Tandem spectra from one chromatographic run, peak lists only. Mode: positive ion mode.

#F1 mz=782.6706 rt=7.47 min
264.269	26
584.576	15
602.586	46
620.595	7
764.638	100

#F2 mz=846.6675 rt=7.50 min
184.074	12
661.612	62
788.613	100

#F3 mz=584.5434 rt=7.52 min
285.243	14
311.258	47
313.274	48
339.290	17
549.488	100
567.498	7

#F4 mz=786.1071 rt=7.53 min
184.073	100
264.267	5
588.571	7
606.576	8
767.653	9
768.637	20
783.630	5

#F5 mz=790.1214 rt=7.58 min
125.001	4
184.074	100
185.077	19

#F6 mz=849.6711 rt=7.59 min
184.074	10
662.613	4
664.620	13
708.599	7
790.622	18
791.623	100

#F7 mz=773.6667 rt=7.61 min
184.074	58
631.565	8
632.570	100

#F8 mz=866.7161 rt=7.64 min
59.063	2
184.073	2
262.051	3
262.253	1
610.591	2
628.602	8
681.579	2
790.652	19
808.666	6
866.718	100

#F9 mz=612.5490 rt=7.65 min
312.262	12
313.270	19
314.277	19
315.279	12
338.278	17
339.284	19
340.293	13
341.296	10
577.509	100
612.546	51

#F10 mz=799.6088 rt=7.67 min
184.074	100
658.582	18
751.523	4
781.661	11
788.613	29

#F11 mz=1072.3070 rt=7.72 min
281.050	3
341.017	4
355.070	15
371.101	14
429.089	10
445.121	9
503.106	4
519.135	2
1037.272	10
1072.302	100

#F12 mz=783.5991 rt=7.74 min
264.270	41
265.272	26
390.309	16
391.313	12
591.592	12
602.585	18
603.589	100
605.602	17
621.600	37
642.584	14

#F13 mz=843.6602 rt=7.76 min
264.269	8
616.599	6
628.601	30
646.612	38
664.620	5
808.663	100
826.673	43

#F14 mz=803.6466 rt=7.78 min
184.074	12
265.272	8
603.589	10
604.591	10
605.598	22
621.601	10
622.603	11
623.608	23
785.658	100
803.646	93

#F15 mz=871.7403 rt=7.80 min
184.073	21
813.682	100

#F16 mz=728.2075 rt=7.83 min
339.289	100
390.276	48
462.293	6
587.539	30

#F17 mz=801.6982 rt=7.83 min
184.073	8
264.269	14
265.272	10
591.589	9
602.586	9
603.589	43
605.604	6
620.596	9
621.600	50
783.651	100

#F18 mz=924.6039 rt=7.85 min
195.036	22
339.290	17
392.291	11
589.552	8
730.573	58
866.660	26
924.602	100

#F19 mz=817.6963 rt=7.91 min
184.073	14
185.077	7
186.078	6
187.081	1
602.587	5
620.595	5
730.568	3
782.649	18
800.659	10
817.694	100

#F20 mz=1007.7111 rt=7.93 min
184.074	14
813.683	100
1007.712	19

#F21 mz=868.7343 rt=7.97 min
59.063	6
264.269	6
612.608	6
630.618	21
648.627	3
792.670	49
810.680	14
865.946	2
868.731	100

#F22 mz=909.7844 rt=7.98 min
264.269	10
491.361	5
612.608	11
630.619	38
648.630	6
792.671	100
810.681	53
909.785	48

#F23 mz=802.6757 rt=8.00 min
184.073	10
604.603	5
622.612	63
640.622	100
767.658	6
785.665	4
802.667	63

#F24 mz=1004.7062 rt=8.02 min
195.036	25
612.608	5
630.617	16
648.627	4
689.639	7
792.669	46
810.593	3
810.622	3
810.676	21
1004.709	100

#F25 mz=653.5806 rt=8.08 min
59.062	100
297.279	29
312.297	32
339.291	36
381.300	33
382.306	54
548.481	53
617.604	30
635.613	86
635.645	34

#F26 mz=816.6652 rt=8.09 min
125.000	3
184.073	37
185.076	11
636.621	2
798.674	6
814.064	4
816.666	100

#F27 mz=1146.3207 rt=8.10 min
266.998	3
281.052	5
341.017	2
355.070	14
371.101	15
429.091	13
445.118	8
503.105	4
1111.297	10
1146.322	100

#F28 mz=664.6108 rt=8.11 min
270.229	11
287.237	13
288.240	19
341.305	54
342.309	100
343.312	62
362.277	21
363.280	16
629.540	36
647.551	63

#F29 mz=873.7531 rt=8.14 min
184.073	19
688.627	21
815.698	100

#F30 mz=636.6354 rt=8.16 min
59.063	6
264.269	38
282.279	6
600.608	10
618.616	100
636.633	55

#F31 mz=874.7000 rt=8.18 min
184.074	11
689.643	64
816.647	100

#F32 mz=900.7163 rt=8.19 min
184.074	10
715.657	4
842.662	100
900.710	26

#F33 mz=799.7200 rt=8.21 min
264.269	17
265.273	12
601.611	15
618.619	9
619.621	48
637.632	7
781.673	100

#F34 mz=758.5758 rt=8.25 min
339.290	37
364.261	8
367.321	100
369.336	17
390.278	7
392.293	49
395.352	19
420.323	19
490.328	6
617.585	54

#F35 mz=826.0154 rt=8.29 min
262.254	11
263.258	6
627.629	11
644.631	6
645.637	37
663.652	5
807.691	100

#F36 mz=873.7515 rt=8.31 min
184.073	21
688.630	23
810.682	10
815.700	100
828.689	4
838.704	14
856.717	7

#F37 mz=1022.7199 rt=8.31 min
116.969	3
195.036	35
630.611	4
632.628	2
648.627	9
810.681	25
828.703	13
1022.719	100

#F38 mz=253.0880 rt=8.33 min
59.063	42
116.969	70
134.979	5
195.037	100
253.090	11

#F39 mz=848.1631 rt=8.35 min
632.626	22
650.637	41
662.617	24
668.652	37
789.623	19
812.686	100
813.694	14
830.698	79
831.705	17
848.164	79

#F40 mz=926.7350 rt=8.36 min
184.073	8
508.366	7
866.629	10
868.677	100
926.727	19

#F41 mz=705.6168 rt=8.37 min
59.063	21
155.013	1
405.297	1
407.302	2
407.315	2
408.320	3
550.627	19
600.505	10
688.558	2
705.607	100

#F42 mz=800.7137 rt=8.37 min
184.074	4
620.633	62
638.643	100
659.595	11
782.661	8

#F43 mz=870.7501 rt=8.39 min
59.064	9
264.269	9
614.622	10
632.632	35
650.643	6
794.683	74
812.695	23
867.947	4
870.742	100

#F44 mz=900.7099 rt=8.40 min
184.074	9
264.269	5
632.633	10
633.637	16
715.662	5
794.686	13
795.686	45
812.693	7
813.699	26
842.660	100

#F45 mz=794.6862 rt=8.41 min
252.269	3
264.269	22
282.279	2
368.388	1
602.622	3
614.622	17
616.637	5
632.633	9
792.130	2
794.680	100

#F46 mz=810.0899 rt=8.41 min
264.270	100
419.361	28
421.368	46
614.621	36
616.645	30
630.618	26
669.625	39
792.662	34
794.676	61
794.701	28

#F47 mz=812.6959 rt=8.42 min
264.267	21
282.278	8
602.621	10
614.618	38
616.636	11
632.628	79
650.640	16
794.679	100
796.530	8
812.690	17

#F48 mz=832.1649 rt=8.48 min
184.073	79
185.076	12
651.646	82
652.653	24
668.653	14
669.655	100
670.659	14
796.684	11
814.709	20
832.170	32

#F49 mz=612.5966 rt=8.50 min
264.271	100
310.316	17
311.261	16
311.306	37
313.270	40
339.291	81
577.522	91
595.454	29
595.578	26
612.594	43

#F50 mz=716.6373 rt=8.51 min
339.288	4
341.303	34
415.340	24
607.562	20
681.596	100
699.604	13
716.628	60

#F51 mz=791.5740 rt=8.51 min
116.967	5
184.073	10
195.035	100
606.549	20

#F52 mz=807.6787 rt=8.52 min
59.062	5
184.073	5
661.601	2
662.612	17
665.619	2
666.631	3
747.586	2
749.635	2
764.567	2
807.674	100

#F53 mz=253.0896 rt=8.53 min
59.063	43
116.969	72
134.980	6
195.037	100
253.091	10

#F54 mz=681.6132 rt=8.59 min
59.063	87
382.304	15
383.317	26
384.317	37
407.315	39
408.321	58
409.331	14
410.335	20
576.505	100
664.452	17

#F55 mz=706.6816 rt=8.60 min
59.063	13
184.073	9
407.315	33
409.330	45
435.345	31
573.485	36
601.517	33
607.614	7
689.568	9
706.677	100

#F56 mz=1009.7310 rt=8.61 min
184.073	14
308.295	13
587.537	6
815.697	100
992.800	14
1009.721	29

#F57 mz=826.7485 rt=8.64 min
264.269	19
628.638	18
646.648	53
664.659	8
808.698	100

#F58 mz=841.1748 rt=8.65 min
184.073	50
654.614	9
660.661	11
678.676	14
778.608	21
781.620	9
807.585	9
815.697	61
837.681	100
841.178	38

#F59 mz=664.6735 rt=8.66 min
59.063	11
264.267	10
341.307	6
342.314	3
549.479	4
606.610	3
629.544	4
646.650	28
647.532	2
664.669	100

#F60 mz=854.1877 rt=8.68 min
184.074	25
712.634	12
713.638	14
815.700	22
837.683	31
840.699	7
844.675	65
845.679	100
846.685	47
854.181	12

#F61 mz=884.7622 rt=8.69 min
339.289	10
423.385	10
646.647	7
687.627	23
705.637	7
808.702	15
824.579	4
826.700	5
866.737	5
884.760	100

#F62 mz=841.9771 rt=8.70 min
184.074	100
661.673	7
679.681	9
779.616	6
815.694	13
816.701	14
817.714	12
837.677	24
838.682	32
839.690	24

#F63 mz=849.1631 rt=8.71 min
184.073	11
185.078	4
186.078	3
504.347	5
661.608	4
663.613	3
830.654	5
831.681	3
845.677	4
849.163	100

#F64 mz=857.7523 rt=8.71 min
184.073	7
264.269	5
647.651	6
658.648	5
659.652	30
676.657	6
677.662	36
839.713	100

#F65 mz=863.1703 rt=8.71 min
504.346	6
562.411	4
647.659	4
659.647	7
661.611	5
677.634	3
844.677	4
845.695	3
857.661	4
863.173	100

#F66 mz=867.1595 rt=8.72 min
184.073	17
661.607	26
683.594	69
684.595	20
807.586	100
808.590	37
844.678	20
845.679	32
846.687	16
867.164	28

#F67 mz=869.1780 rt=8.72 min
184.074	42
683.595	9
684.600	10
807.581	10
808.585	9
844.679	70
845.680	61
866.659	100
867.661	70
869.178	29

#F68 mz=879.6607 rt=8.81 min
184.073	9
709.609	8
738.650	7
807.582	12
833.605	11
844.677	9
845.673	10
866.654	100
870.691	23
871.696	19

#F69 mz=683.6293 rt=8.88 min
59.063	45
383.314	6
384.318	9
409.328	11
410.333	17
412.350	3
550.491	7
577.517	3
578.521	19
683.621	100

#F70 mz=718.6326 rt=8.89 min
282.278	34
339.287	33
341.305	36
343.300	14
417.337	38
577.515	26
603.530	17
683.592	47
701.600	73
718.628	100

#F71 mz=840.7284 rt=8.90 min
264.269	18
642.652	13
660.663	42
678.674	5
822.715	100
840.719	54

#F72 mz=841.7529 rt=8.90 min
184.073	21
217.018	32
264.268	12
265.272	7
643.658	10
647.557	48
660.665	6
661.665	38
679.674	5
823.718	100

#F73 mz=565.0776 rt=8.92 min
116.968	4
195.036	27
268.951	4
310.999	6
329.007	13
371.054	100
565.078	7

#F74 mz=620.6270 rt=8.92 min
250.247	2
254.288	3
266.284	24
354.370	6
555.266	3
602.623	43
620.632	100

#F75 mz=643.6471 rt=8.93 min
341.304	35
342.308	36
607.565	9
608.565	100
609.604	6
609.973	6
610.184	10
610.375	8
610.560	6
626.577	6

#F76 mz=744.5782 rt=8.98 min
184.073	11
197.079	5
308.295	13
339.290	8
603.532	50
629.545	9
709.619	5
727.555	5
727.622	4
744.572	100

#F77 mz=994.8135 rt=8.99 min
184.073	9
308.295	39
588.540	10
589.553	24
726.548	10
858.687	35
895.686	10
911.491	10
934.620	10
994.812	100

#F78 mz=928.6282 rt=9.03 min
184.074	8
825.563	6
868.605	34
870.690	100
928.624	13

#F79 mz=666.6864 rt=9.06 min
59.063	13
311.295	36
551.497	6
631.561	2
648.559	2
648.622	3
649.623	3
649.653	1
657.908	2
666.677	100

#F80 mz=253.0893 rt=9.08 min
59.064	46
116.969	78
134.979	5
195.037	100
253.090	9

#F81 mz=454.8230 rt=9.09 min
86.099	6
319.197	100
321.211	34
337.205	9
339.300	8
405.303	8
434.331	7
437.336	7
437.407	7
454.829	61

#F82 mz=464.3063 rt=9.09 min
177.117	3
195.035	3
292.270	2
292.300	34
310.314	20
321.217	2
434.808	3
446.300	16
447.103	4
464.312	100

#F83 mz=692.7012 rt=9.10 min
59.063	16
368.387	1
577.516	11
616.615	1
616.648	1
634.644	2
690.481	1
692.701	100

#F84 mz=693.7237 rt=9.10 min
59.063	100
60.061	10
577.505	4
578.522	89
617.647	4
634.655	9
635.645	22
635.680	4
676.498	10

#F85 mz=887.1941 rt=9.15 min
184.075	52
689.639	40
858.686	38
872.708	63
878.713	36
879.715	32
880.670	65
881.684	19
884.691	27
887.191	100

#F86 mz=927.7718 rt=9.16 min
184.074	6
733.560	4
867.657	7
869.664	14
873.689	4
879.682	8
894.697	16
895.680	4
896.686	4
927.765	100

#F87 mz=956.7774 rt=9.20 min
184.074	7
898.723	100
956.777	21

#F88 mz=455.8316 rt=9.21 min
321.210	100
339.221	9
407.319	17
455.832	28

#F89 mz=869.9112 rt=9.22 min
184.073	43
686.609	8
807.588	7
810.604	10
835.612	9
844.677	73
845.678	18
865.712	6
866.658	100
867.658	31

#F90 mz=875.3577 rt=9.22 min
184.074	100
185.076	31
186.078	16
689.647	5
690.645	22
872.709	4

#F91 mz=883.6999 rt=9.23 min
184.074	11
711.626	8
835.617	13
872.709	100
873.709	5
883.699	14

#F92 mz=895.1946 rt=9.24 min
146.982	11
689.643	24
690.644	9
711.624	73
712.628	31
835.618	100
836.621	53
872.710	5
873.708	5
895.193	54

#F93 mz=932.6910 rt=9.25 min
184.073	7
873.711	13
874.716	100

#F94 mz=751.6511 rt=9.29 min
59.063	16
323.224	2
351.258	3
360.354	3
610.527	1
636.608	1
640.624	7
691.547	6
708.503	5
751.655	100

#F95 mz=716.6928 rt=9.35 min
59.063	32
339.293	7
378.276	3
397.371	3
575.514	1
601.529	1
661.610	3
699.519	1
716.693	100

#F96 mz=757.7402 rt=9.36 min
100.114	34
184.071	4
338.246	5
577.583	6
675.584	12
697.586	7
739.613	5
740.620	5
740.677	4
757.742	100

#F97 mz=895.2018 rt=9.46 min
146.982	11
689.642	23
690.646	10
711.624	71
712.625	37
835.614	100
836.617	59
891.811	5
895.192	81

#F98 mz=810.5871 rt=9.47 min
184.075	4
264.268	6
605.547	3
612.615	4
627.531	4
630.621	12
751.524	9
751.576	3
792.666	32
810.598	100

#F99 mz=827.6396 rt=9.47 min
184.074	64
647.609	20
760.588	94
767.513	26
782.560	100
792.668	37
809.668	62
809.707	16
810.601	15
810.678	26

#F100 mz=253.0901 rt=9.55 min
59.064	45
116.969	75
134.979	6
195.037	100
253.091	9

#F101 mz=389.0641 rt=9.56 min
116.969	28
134.979	4
195.037	100
371.054	19
389.065	6

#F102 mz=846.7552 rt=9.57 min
100.113	20
184.073	93
185.077	7
661.611	100
788.612	16

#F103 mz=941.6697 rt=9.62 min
116.968	5
195.035	98
941.680	100

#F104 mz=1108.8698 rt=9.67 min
401.191	2
427.311	1
872.707	15
1003.872	4
1021.876	2
1025.565	2
1073.904	10
1084.862	1
1091.920	12
1108.870	100

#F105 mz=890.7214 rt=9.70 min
184.074	35
545.455	58
575.503	62
577.518	39
591.502	81
617.511	64
855.745	34
872.708	100
873.755	36
886.721	69

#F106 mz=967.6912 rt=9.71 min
116.968	5
195.036	94
621.499	4
622.487	4
795.669	4
907.578	5
950.757	4
967.692	100

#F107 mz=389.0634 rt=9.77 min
116.968	29
134.980	5
195.037	100
371.056	17
389.068	5

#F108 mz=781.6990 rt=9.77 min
59.063	10
390.308	3
508.457	2
601.561	5
683.590	3
728.630	3
746.608	5
746.637	6
764.638	4
781.698	100

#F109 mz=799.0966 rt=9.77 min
217.018	57
393.038	4
411.046	100
587.060	4
605.074	30
799.106	20

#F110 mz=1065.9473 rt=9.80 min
602.585	7
603.589	11
620.596	6
621.601	10
1047.893	100

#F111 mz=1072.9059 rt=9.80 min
264.269	3
606.615	2
624.628	4
628.600	10
630.614	3
646.611	2
1054.897	34
1072.905	100

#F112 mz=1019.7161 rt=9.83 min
116.969	6
195.036	100
895.698	6
1019.721	65

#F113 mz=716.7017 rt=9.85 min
59.063	37
339.293	30
356.975	26
378.283	18
575.499	39
575.530	28
601.526	67
681.485	18
699.626	24
716.693	100

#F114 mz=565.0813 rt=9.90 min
195.036	27
310.996	4
329.007	12
371.054	100
565.083	9

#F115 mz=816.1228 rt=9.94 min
184.074	100
549.486	11
622.044	8

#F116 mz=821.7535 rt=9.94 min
521.448	17
522.455	22
523.462	25
524.464	17
547.468	19
548.474	57
549.478	100
550.481	80
575.494	23
576.499	27

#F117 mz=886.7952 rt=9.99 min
59.064	100
60.066	5
184.074	80
869.723	13
883.913	14

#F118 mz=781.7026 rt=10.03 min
507.439	9
508.442	15
509.451	8
510.459	18
521.458	10
522.459	21
535.467	9
536.473	19
538.491	6
781.706	100

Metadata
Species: Mus musculus
Method: QTOF positive mode
Strain: BL6 (C57BL/6J)
Material: sciatic nerve
Genotype: wild type
Treatment: control diet
Time: 36 weeks of age
Study: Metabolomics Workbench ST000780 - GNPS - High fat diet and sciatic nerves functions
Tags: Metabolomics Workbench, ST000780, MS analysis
